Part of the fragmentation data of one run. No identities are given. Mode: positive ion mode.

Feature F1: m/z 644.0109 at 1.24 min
#m/z	相対強度
113.0737	302
143.0785	348
153.0655	369
170.0446	379
201.0883	323
202.1387	313
244.1256	374
258.1099	313
310.1270	441
373.1466	405
373.1788	492
381.1850	348
390.1625	958
399.1721	364
421.8934	323
456.2244	384
487.2167	999
644.0031	461

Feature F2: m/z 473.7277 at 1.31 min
#m/z	相対強度
84.0819	405
86.0965	753
129.1013	784
136.0631	282
143.0816	364
143.1172	999
157.1322	400
171.1118	432
173.0944	244
177.0871	459
183.1483	221
226.1218	228
244.0921	332
244.1289	314
245.0754	475
262.1084	226
299.1729	332
388.6754	307

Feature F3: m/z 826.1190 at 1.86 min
#m/z	相対強度
188.0706	410
189.0722	38
205.0985	77
622.0283	999
623.0331	127

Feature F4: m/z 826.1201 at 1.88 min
#m/z	相対強度
188.0708	346
205.0982	157
622.0297	999
623.0296	154

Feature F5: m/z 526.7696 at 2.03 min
#m/z	相対強度
110.0713	272
129.1061	160
158.1429	105
171.0755	126
171.1145	122
203.1015	999
204.1003	150
223.1582	302
226.1234	133
251.1518	411
333.1810	124
341.2198	220
361.1989	126
379.2124	165
403.2047	148
411.7307	126
463.5358	101
507.1920	135

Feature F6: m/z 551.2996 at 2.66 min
#m/z	相対強度
86.0958	112
126.0540	35
136.0757	46
155.1162	66
183.1130	87
183.1501	38
200.1389	503
211.1451	54
215.1377	37
228.1329	153
229.1540	336
325.1866	48
326.2079	999
327.2098	174
389.7121	46
437.7339	153
438.2390	90
438.7430	34

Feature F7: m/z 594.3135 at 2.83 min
#m/z	相対強度
86.0961	116
101.0697	69
120.0820	79
148.0609	61
183.1497	75
217.1352	57
245.1135	999
246.1176	121
307.1633	80
317.1457	73
342.1829	150
343.1847	53
427.2728	58
455.2667	262
456.2648	66
472.2900	67
583.3268	320
584.3286	84

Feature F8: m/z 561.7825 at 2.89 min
#m/z	相対強度
86.0979	61
120.0798	89
136.0751	999
137.0779	147
217.1345	542
218.1353	175
230.1126	197
235.1450	727
236.1469	85
245.1286	267
246.1286	58
263.1372	162
337.2263	40
430.7162	196
431.2167	67
501.2759	44
502.2705	49
527.2911	74

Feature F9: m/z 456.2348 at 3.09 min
#m/z	相対強度
116.0664	52
120.0821	137
136.0764	999
137.0765	118
138.0789	49
217.1375	64
219.1435	49
220.1554	56
235.1437	407
236.1463	93
245.1345	51
292.1289	77
325.1698	129
369.1998	49
384.2303	48
405.2215	59
439.1969	60
440.1921	49

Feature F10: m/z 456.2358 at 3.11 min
#m/z	相対強度
102.0537	41
119.0473	91
136.0761	999
137.0782	147
219.1444	68
228.1014	45
229.1594	65
235.1435	408
236.1478	100
247.1464	44
263.1357	48
292.1244	38
339.7027	39
383.2274	90
405.2073	114
408.1841	52
439.1907	92
440.2007	65

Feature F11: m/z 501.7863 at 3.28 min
#m/z	相対強度
127.0880	331
136.0751	921
183.1518	236
185.1646	349
206.1334	179
217.1334	188
229.1560	999
230.1606	265
245.1308	168
261.1193	141
286.1757	155
302.1504	161
383.2319	804
392.1898	139
400.2048	208
423.8292	164
429.9613	137
461.2157	139

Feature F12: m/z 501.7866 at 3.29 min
#m/z	相対強度
86.0972	399
120.0797	236
136.0750	540
155.0813	375
183.1480	283
185.1644	721
211.1412	192
213.1587	225
217.1328	305
229.1564	999
233.1271	215
245.1284	448
261.1217	256
286.1776	408
337.2250	173
383.2298	776
384.2304	214
408.1915	193

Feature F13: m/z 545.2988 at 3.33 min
#m/z	相対強度
83.0594	182
84.0782	171
116.0735	290
173.1279	254
174.1295	254
201.1204	613
211.1063	202
217.1423	296
229.1539	752
233.1290	240
245.1310	159
255.1745	171
300.1893	377
337.2304	352
383.2280	999
399.2030	150
406.3784	171
443.2786	148

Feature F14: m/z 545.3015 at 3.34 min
#m/z	相対強度
82.9429	89
120.0825	108
136.0738	126
173.1301	500
201.1244	727
211.1027	142
229.1543	999
286.1721	153
300.1946	164
343.1594	119
361.1905	87
383.2279	331
384.2285	187
399.1936	104
413.1550	101
428.6901	105
453.2126	132
478.2704	114

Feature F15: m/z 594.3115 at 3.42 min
#m/z	相対強度
86.0983	377
129.1053	161
181.0978	123
183.1481	161
229.1569	143
245.1120	999
246.1163	343
296.0804	128
299.1998	146
330.6547	133
342.1842	325
355.0501	166
358.2072	138
413.8747	138
455.2595	202
489.2325	123
573.3091	128
583.3251	359

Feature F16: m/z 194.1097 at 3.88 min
#m/z	相対強度
79.0545	77
84.9593	123
107.0477	206
118.9113	52
120.9604	72
132.9814	63
135.0441	999
136.0455	137
144.9825	87
155.9913	67
176.8785	73
192.1056	63

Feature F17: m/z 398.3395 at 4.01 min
#m/z	相対強度
80.9481	493
84.0801	605
115.9570	479
159.9534	619
180.9272	521
207.0126	633
220.9339	633
247.9263	999
258.8839	479
258.9620	507
261.1162	690
275.1616	493
290.9286	507
303.3669	760
306.0190	605
332.8791	577
390.9928	450
396.3178	633

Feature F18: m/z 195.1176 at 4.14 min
#m/z	相対強度
98.0598	133
100.0803	35
107.0491	550
117.0142	57
126.0244	79
135.0435	999
136.0491	257
136.1038	60
154.0748	51
154.9273	46
166.1112	71
183.0337	49
183.9147	51
192.0203	54
193.0258	51

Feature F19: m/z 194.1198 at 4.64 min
#m/z	相対強度
84.9585	30
91.0522	53
99.9468	44
107.0489	572
109.0757	42
124.1099	55
134.8922	75
135.0431	999
136.0501	123
136.0971	39
162.9482	79
194.1183	111

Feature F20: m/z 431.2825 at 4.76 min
#m/z	相対強度
119.0835	78
144.9937	101
150.9843	92
164.0750	83
166.9180	117
195.0839	110
212.9384	108
228.9298	110
240.8324	78
251.8775	90
310.0827	99
321.1595	99
328.9584	76
337.1283	126
395.2934	103
424.1816	76
429.2388	103
431.2795	999

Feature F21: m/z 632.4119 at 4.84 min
#m/z	相対強度
337.2552	46
355.2629	999
356.2668	258
357.2715	46
373.2755	175
374.2755	52
431.2766	171
447.2402	158
448.2506	47
465.2547	316
466.2554	80
483.2657	37

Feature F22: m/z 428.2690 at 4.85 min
#m/z	相対強度
199.1491	35
245.1525	49
247.1686	33
355.2627	999
356.2681	284
357.2667	47
373.2743	51
411.2198	42

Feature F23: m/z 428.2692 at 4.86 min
#m/z	相対強度
145.0999	37
147.1171	38
159.1173	46
173.1331	35
213.1637	50
245.1548	58
247.1693	31
337.2533	32
355.2635	999
356.2666	264
357.2705	32
373.2750	43
411.2164	44

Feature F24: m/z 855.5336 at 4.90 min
#m/z	相対強度
299.1127	27
355.2584	43
373.2744	31
426.5076	27
431.2730	92
432.2825	31
447.2452	200
448.2516	56
449.2459	40
453.2607	83
465.2513	38
468.2605	25
483.2599	37
588.6292	33
644.0115	25
651.3788	33
840.5542	40
855.5323	999

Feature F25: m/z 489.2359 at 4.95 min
#m/z	相対強度
149.1307	116
355.2668	121
364.0675	98
411.2344	172
420.7276	158
429.2256	391
431.2816	384
433.2407	203
433.2607	182
447.2360	999
448.2198	121
453.2550	442
454.2634	119
455.2619	130
456.2510	112
465.2570	908
466.2614	161
483.2703	394

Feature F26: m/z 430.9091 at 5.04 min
#m/z	相対強度
76.0384	728
90.9725	874
144.9910	520
174.9720	500
226.9547	500
229.1577	749
247.1333	791
250.9595	708
265.9779	999
279.1540	666
284.0622	687
302.8937	624
303.0062	728
337.0426	853
370.8207	811
373.7861	811
413.2637	791
429.2646	562

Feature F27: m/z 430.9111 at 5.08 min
#m/z	相対強度
80.9482	422
90.9753	422
156.0371	433
158.9652	999
165.0446	411
188.9187	366
211.0676	522
219.1132	300
226.9516	544
246.9525	411
248.9202	255
254.9860	355
302.9960	399
335.0793	433
361.0569	366
386.2702	289
429.3135	244

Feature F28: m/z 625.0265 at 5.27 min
#m/z	相対強度
475.9949	41
477.9908	62
540.0058	172
558.0178	66
622.0280	999
623.0309	190

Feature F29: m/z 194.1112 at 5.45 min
#m/z	相対強度
94.0646	93
107.0484	766
108.0510	51
122.0394	85
135.0439	999
136.0490	167
137.0482	51
138.0677	78
147.0949	44
151.0874	57
152.0929	83
152.9459	59
167.0314	87
177.1528	91
194.1134	197

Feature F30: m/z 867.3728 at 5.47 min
#m/z	相対強度
86.0951	34
144.0846	34
155.1161	36
158.9636	49
262.9248	61
267.1615	52
310.1034	35
388.8491	53
414.8521	32
437.1883	102
438.1993	36
453.1676	999
454.1728	343
455.1682	112
457.8769	32
548.7840	34
730.7656	36
734.9721	41

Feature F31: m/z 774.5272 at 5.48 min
#m/z	相対強度
90.9786	120
148.9701	46
157.0832	82
158.9651	48
180.9850	40
226.9523	41
290.6835	31
307.7095	63
430.8864	40
434.8689	34
437.1947	999
437.2541	34
437.2913	33
438.1909	165
439.1922	46
547.2325	37
621.1015	43
771.0379	40

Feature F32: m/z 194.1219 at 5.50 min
#m/z	相対強度
84.9563	60
96.9386	54
97.9900	127
107.0491	582
108.0522	68
121.0292	61
132.9066	52
135.0441	999
136.0469	48

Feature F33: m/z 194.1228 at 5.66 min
#m/z	相対強度
79.0554	56
98.0591	64
99.0031	60
99.0557	62
107.0485	310
116.9991	60
121.0296	70
135.0431	999
136.0474	98
137.9664	41
160.0460	97
164.9542	94
172.9544	46

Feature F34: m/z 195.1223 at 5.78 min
#m/z	相対強度
107.0481	470
108.0494	52
121.0817	119
124.0923	47
135.0435	999
136.0481	81
140.9191	71
154.0740	83

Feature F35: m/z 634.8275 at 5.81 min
#m/z	相対強度
82.9465	124
90.9764	999
95.0818	142
128.9529	266
158.9606	357
220.9352	118
226.9492	277
236.9219	345
316.9556	135
366.8742	157
437.1997	357
437.2639	817
438.2682	186
453.2308	144
517.2332	206
539.2240	498
567.2275	273
589.1965	122

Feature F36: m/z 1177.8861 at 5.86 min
#m/z	相対強度
339.2682	53
357.2791	999
358.2821	253
359.2855	35
375.2894	215
376.2931	54
785.5923	135
786.5971	70

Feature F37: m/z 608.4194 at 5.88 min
#m/z	相対強度
215.1785	30
221.1550	34
321.2610	30
339.2689	80
357.2782	999
358.2829	355
394.2613	41
412.2768	32
413.2377	36
431.2465	151
432.2530	37
449.2565	226
450.2629	68
467.2690	160
468.2721	55

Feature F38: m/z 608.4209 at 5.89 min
#m/z	相対強度
275.1986	32
339.2680	46
357.2788	999
358.2837	249
359.2845	45
403.7705	48
412.2797	43
431.2463	145
432.2473	58
449.2559	147
467.2671	78
468.2713	65

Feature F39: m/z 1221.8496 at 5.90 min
#m/z	相対強度
437.2643	429
438.2656	133
823.5324	48
824.5396	114
825.5436	167
826.5452	42
827.5356	31
829.5582	999
830.5610	495
831.5629	126

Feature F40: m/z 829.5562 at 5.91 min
#m/z	相対強度
415.2834	81
416.2919	37
437.1976	299
437.2646	999
438.1977	110
438.2682	245
439.2731	55
829.5562	291

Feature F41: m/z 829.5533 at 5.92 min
#m/z	相対強度
415.2789	88
416.2824	56
433.2991	32
437.1928	300
437.2635	999
438.1958	93
438.2684	245
439.2689	43
455.2725	31

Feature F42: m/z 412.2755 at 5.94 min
#m/z	相対強度
109.0983	48
133.0990	56
147.1180	61
161.1314	49
163.1465	84
181.1197	48
201.1647	93
207.1470	56
209.1587	71
215.1734	76
243.2055	54
247.1695	107
261.1832	79
319.2778	50
339.2668	100
357.2789	999
358.2833	363
395.2223	72

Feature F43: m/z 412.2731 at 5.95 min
#m/z	相対強度
109.1002	48
119.0836	71
121.1039	48
133.1020	72
161.1338	60
167.1037	58
175.1487	82
201.1637	91
221.1545	113
229.1998	51
261.1866	68
276.2012	54
301.2173	95
357.2797	999
358.2832	213
394.2627	62
395.2264	71
397.2666	57

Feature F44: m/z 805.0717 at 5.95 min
#m/z	相対強度
357.2782	32
415.2820	999
416.2851	223
433.2930	170
434.2952	42

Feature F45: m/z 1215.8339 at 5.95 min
#m/z	相対強度
431.2617	36
437.2641	224
823.5388	999
824.5422	468
825.5450	118
827.5261	36
829.5571	455
830.5596	102

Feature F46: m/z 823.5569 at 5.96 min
#m/z	相対強度
415.2832	440
431.2535	342
432.2516	96
433.1752	81
435.2447	103
437.1967	111
437.2661	999
438.2739	125
449.2567	863
450.2650	108
467.2650	391
468.2612	93
561.3507	87
584.2529	85
609.3859	112
627.3920	179
627.8950	171
628.3914	101

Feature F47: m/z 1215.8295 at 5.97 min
#m/z	相対強度
437.2631	228
438.2635	32
823.5378	999
824.5449	439
825.5359	128
829.5558	425
830.5580	77

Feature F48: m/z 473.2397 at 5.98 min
#m/z	相対強度
80.9495	162
129.1052	87
250.1797	120
380.2185	95
395.2305	95
413.2401	89
415.2823	999
415.3242	104
416.2784	193
431.2440	425
433.3130	150
437.2646	266
438.2664	109
449.1991	87
449.2493	122
450.2809	89
451.2635	71
467.2628	222

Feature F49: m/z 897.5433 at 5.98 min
#m/z	相対強度
244.1286	65
415.2846	152
416.2873	62
431.2398	63
437.2655	160
500.2164	65
502.2587	69
573.2230	99
693.2393	60
786.4502	72
834.5022	77
847.5345	99
848.5652	65
851.5422	999
852.5398	408
853.5367	110
854.5311	62
893.5258	62

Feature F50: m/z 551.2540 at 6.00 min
#m/z	相対強度
104.0544	43
158.9616	48
285.1455	39
339.1835	63
353.0265	42
411.8317	42
415.2845	74
421.1784	54
429.1740	63
433.2883	44
435.2263	52
437.2628	999
438.2716	237
467.2656	46
487.2272	59
489.2039	55
505.2527	234
507.2400	67

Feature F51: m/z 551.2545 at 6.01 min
#m/z	相対強度
127.9343	54
142.0835	59
164.1510	54
166.9412	47
191.1428	62
203.1769	54
278.9128	59
415.2906	116
415.9896	56
435.2505	42
437.2623	999
438.2641	344
457.0234	45
494.3370	65
495.2104	45
503.2265	76
505.2502	145
522.9200	54

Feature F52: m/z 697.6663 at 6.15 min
#m/z	相対強度
90.9791	106
120.0822	70
161.0198	70
178.0083	82
194.9989	85
200.9544	102
205.0960	82
226.9479	184
276.9902	73
284.3340	71
304.9043	78
360.3221	999
361.3333	182
488.8837	76
492.8731	70
495.2246	80
565.1528	94
612.8336	87

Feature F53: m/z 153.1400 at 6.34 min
#m/z	相対強度
82.0397	80
82.0627	142
98.0836	99
106.0635	48
123.0976	135
125.1060	204
138.1134	87
153.1385	999

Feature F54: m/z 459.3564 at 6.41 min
#m/z	相対強度
184.8834	322
188.9160	69
194.9595	95
224.8787	90
247.1015	116
252.8786	66
259.0593	90
272.9210	77
277.1443	114
326.8209	132
346.7826	69
438.2228	98
456.1670	58
457.1583	108
457.3160	85
459.3545	999

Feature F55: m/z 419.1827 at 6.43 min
#m/z	相対強度
90.9767	136
92.0576	81
120.0914	108
128.9547	104
146.9863	149
166.0890	99
191.1528	93
206.8909	79
216.9188	77
221.1543	77
250.1746	90
266.8663	79
313.0012	84
349.2614	56
360.3229	72
402.2152	59
417.2539	102
419.1862	999

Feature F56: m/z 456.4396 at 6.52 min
#m/z	相対強度
95.0865	72
185.1488	53
198.2210	81
200.2039	399
217.1278	103
227.1945	148
228.2235	53
250.9738	72
256.2550	69
283.2298	88
283.2586	201
300.8958	53
302.0397	93
402.2669	76
403.2079	110
437.3073	65
456.4388	999

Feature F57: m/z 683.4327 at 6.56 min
#m/z	相対強度
200.9487	87
203.0233	76
208.0611	74
216.9269	78
218.9148	76
262.8581	72
274.0009	74
288.1768	83
345.2315	142
359.0210	134
371.1633	87
394.7780	104
437.1986	125
500.8417	151
530.8718	78
662.8792	89
680.4576	119
683.4351	999

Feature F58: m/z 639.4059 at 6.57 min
#m/z	相対強度
158.9684	118
174.9550	56
197.0788	60
227.2255	76
262.8665	76
298.1309	58
299.3068	98
300.9030	60
301.0918	95
301.1395	186
305.1229	62
405.1876	62
426.1738	89
435.1724	65
501.2723	58
563.3231	65
637.2966	91
639.4058	999

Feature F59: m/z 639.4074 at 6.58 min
#m/z	相対強度
91.9828	73
139.1130	58
158.9619	53
200.9548	59
202.0820	55
216.9194	63
226.9531	95
228.8886	94
243.9388	55
256.9590	79
291.1570	59
301.1384	189
313.2051	55
378.2257	58
389.9744	55
454.2379	59
497.3827	58
639.4085	999

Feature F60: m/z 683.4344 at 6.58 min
#m/z	相対強度
128.9538	55
158.9691	93
212.0937	71
226.9483	320
246.1236	111
252.8816	73
273.1519	73
326.9189	73
390.9000	59
391.1331	65
413.2256	75
432.8636	81
500.1518	59
598.8621	53
614.0705	55
619.5278	63
679.4171	97
683.4362	999

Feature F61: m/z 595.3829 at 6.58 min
#m/z	相対強度
104.0681	58
128.9546	58
174.9547	61
184.8900	180
185.8912	97
188.0966	71
195.7735	73
200.9528	186
213.0651	80
224.0303	52
252.8743	293
253.8598	86
321.8613	77
356.9434	64
395.2359	57
412.8697	61
422.2222	68
595.3772	999

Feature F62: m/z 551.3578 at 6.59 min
#m/z	相対強度
80.9470	66
90.9763	140
91.0532	59
158.9643	59
169.0356	65
174.9497	60
184.8915	99
218.1102	75
222.0920	72
242.9458	71
298.3375	57
317.1276	66
344.8972	69
347.2352	68
529.4850	59
548.3943	125
549.3707	89
551.3580	999

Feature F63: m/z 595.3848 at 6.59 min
#m/z	相対強度
140.9606	79
158.9641	153
164.9193	101
184.8880	149
190.9279	74
197.0750	81
200.9534	74
252.8756	313
282.0416	83
301.1489	72
320.8667	227
321.8529	70
328.3280	92
354.2943	76
360.3105	70
394.2959	83
508.2410	103
595.3859	999

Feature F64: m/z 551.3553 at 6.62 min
#m/z	相対強度
90.9760	73
111.0415	75
203.0318	128
237.0415	100
277.8979	89
279.1917	80
298.2678	91
298.3472	91
304.1352	100
314.3405	94
321.1891	105
345.2410	96
396.8918	91
470.3974	73
508.1067	75
549.2982	89
549.3389	84
551.3545	999

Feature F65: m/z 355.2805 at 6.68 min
#m/z	相対強度
81.0014	86
90.9739	134
93.0198	80
95.0165	82
115.0576	82
117.0365	84
137.0936	77
147.0826	86
148.9402	77
163.1476	92
169.1172	82
175.1134	82
175.1470	92
208.1434	82
216.9210	119
221.1562	124
223.9052	107
355.2811	999

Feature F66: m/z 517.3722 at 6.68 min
#m/z	相対強度
80.9516	83
128.9547	143
198.9570	55
243.8444	71
249.9150	57
257.2688	53
258.2670	59
317.2055	67
320.8381	57
324.1264	55
342.1328	60
349.1689	72
353.2514	53
361.2551	64
487.2537	64
514.2115	109
515.4070	81
517.3726	999

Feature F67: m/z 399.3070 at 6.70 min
#m/z	相対強度
101.0424	68
129.0221	153
139.0007	66
254.1467	52
284.8102	39
287.1202	82
293.1208	43
329.1947	91
342.2082	41
378.3368	52
379.3237	78
382.1877	84
399.3066	999

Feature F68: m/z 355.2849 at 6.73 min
#m/z	相対強度
77.0048	114
78.9826	62
101.0408	162
103.0172	60
123.0490	70
127.0741	78
137.0943	116
149.1324	74
158.9572	74
159.1141	78
176.9688	72
187.1543	124
211.1441	68
243.2028	68
289.1590	74
300.0205	64
313.2088	68
355.2798	999

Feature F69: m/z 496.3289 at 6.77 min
#m/z	相対強度
90.9753	861
102.0878	79
158.9644	999
182.8926	122
213.2349	111
226.9525	395
259.2856	79
262.8523	92
291.0531	95
351.1655	97
364.2053	95
389.2647	81
427.2048	81
442.2974	92
481.8216	171
493.2344	135
494.2262	81
496.3283	222

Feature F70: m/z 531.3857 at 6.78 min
#m/z	相対強度
90.9772	196
158.9638	129
184.8944	53
203.0753	66
226.9542	75
259.0143	60
274.2700	53
283.2673	255
284.2714	94
346.7836	51
355.1682	64
362.9367	59
393.2251	62
419.7964	56
471.2430	53
528.5608	53
529.3715	72
531.3875	999

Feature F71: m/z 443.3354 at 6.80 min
#m/z	相対強度
128.9539	116
144.9289	62
164.9563	47
173.0607	94
185.0782	50
209.0235	50
261.1353	68
288.1479	73
303.8541	49
323.9580	78
360.0279	59
377.2644	91
383.2351	58
390.3011	50
395.3006	52
403.2129	67
441.2434	52
443.3351	999

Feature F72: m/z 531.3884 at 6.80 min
#m/z	相対強度
83.0852	45
90.9762	64
124.1197	37
128.9507	67
158.9669	42
200.9503	34
217.0959	36
226.9531	62
229.0451	37
273.1688	41
274.0905	35
283.2637	534
284.2630	76
322.1477	38
384.7686	41
474.3232	46
529.5435	40
531.3865	999

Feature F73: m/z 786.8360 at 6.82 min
#m/z	相対強度
119.0819	101
156.9916	199
158.9668	176
174.9510	317
184.0747	389
200.9530	624
226.9502	289
242.9408	307
310.9275	999
320.8800	103
378.9146	565
380.8174	110
432.1441	101
446.9022	431
514.8841	197
519.1949	113
582.8837	162
722.4917	108

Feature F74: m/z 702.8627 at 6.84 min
#m/z	相対強度
90.9759	58
123.1186	38
127.0360	34
158.9640	149
184.0809	33
200.9548	42
226.9514	999
362.8637	32
362.9232	109
363.0111	30
430.9187	50

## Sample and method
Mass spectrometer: maXis
Study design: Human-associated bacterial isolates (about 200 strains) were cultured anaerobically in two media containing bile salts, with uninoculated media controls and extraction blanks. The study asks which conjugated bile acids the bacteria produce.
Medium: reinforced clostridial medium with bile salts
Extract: methanol
Run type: medium control
Strain: Bifidobacterium adolescentis L2_32
Method: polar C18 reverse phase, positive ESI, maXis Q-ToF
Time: 72 h anaerobic incubation
Study: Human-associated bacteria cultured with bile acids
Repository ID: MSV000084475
